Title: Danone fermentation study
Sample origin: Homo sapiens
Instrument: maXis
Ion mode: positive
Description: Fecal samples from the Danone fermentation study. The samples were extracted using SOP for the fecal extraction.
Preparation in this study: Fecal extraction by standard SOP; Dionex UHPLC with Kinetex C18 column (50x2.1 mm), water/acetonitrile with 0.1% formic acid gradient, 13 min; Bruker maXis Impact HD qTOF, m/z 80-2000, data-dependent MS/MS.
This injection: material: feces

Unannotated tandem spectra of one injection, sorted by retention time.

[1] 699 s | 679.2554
strong (> 30 %): m/z 366.1407,365.1373,337.1040
medium (5–30 %): m/z 616.7217,612.1619,608.7885,571.8513,567.9246,567.7257,562.5576,552.9376,532.7935,520.9125,473.6885,464.9444,431.2102,395.7961,394.7604,338.1134,249.0199,242.9865,142.8511

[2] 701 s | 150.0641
strong (> 30 %): m/z 150.0628,105.0323
medium (5–30 %): m/z 148.0163,144.9871,126.9738,106.0313,98.9997,95.0318,89.0597,86.0506

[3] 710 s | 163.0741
strong (> 30 %): m/z 163.0755,105.0350
medium (5–30 %): m/z 139.9782,117.9641,111.0168,106.0334,91.0518
weak (≤ 5 %): m/z 137.9982,119.0020

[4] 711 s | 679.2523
strong (> 30 %): m/z 365.1340,337.1038
medium (5–30 %): m/z 660.5569,633.0214,600.5402,597.9604,582.9369,524.2125,482.0380,459.0979,433.9546,420.7911,386.8170,367.1570,366.1414,365.0997,338.1030,336.9364,321.9088,283.0257,224.8256,149.0599

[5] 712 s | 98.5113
strong (> 30 %): m/z 96.0063,87.0035
medium (5–30 %): m/z 96.0772,80.9733

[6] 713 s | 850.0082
strong (> 30 %): m/z 808.0010
medium (5–30 %): m/z 808.9907,675.9709,543.9656,319.9376,245.9397
weak (≤ 5 %): m/z 810.0258,781.3390,774.6249,697.0092,691.5891,642.7192,585.9875,584.9488,563.9827,553.6006,501.0107,370.9634,320.9503,263.9816,230.9248,219.9932

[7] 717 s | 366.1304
strong (> 30 %): m/z 361.9142,350.9647,347.8500,341.1014,337.8902,336.8658,327.8711,323.0471,321.0987,319.8749,319.1470,313.0834,300.8399,296.8812,296.0890,249.8782,244.8782,241.8391,233.0756,206.8735,151.0996,105.0180

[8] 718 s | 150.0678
strong (> 30 %): m/z 105.0334
medium (5–30 %): m/z 133.0050,103.9574,102.9736,89.0614,77.0395
weak (≤ 5 %): m/z 115.9806

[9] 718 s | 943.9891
strong (> 30 %): m/z 943.9899
medium (5–30 %): m/z 941.4826,890.0505,876.8600,858.3980,840.8921,829.4022,791.0013,789.9861,710.3895,694.7322,652.6580,642.6721,635.3335,563.7519,549.8127,337.1081,149.0572,105.0352
weak (≤ 5 %): m/z 809.4415,717.7367,712.2756

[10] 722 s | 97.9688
strong (> 30 %): m/z 97.9661,96.0096,90.9470,87.0049

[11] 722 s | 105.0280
strong (> 30 %): m/z 101.0230,77.0390

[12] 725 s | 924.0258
strong (> 30 %): m/z 922.0101
medium (5–30 %): m/z 789.9904,677.9757
weak (≤ 5 %): m/z 924.0153,565.9628,321.9296,247.9338
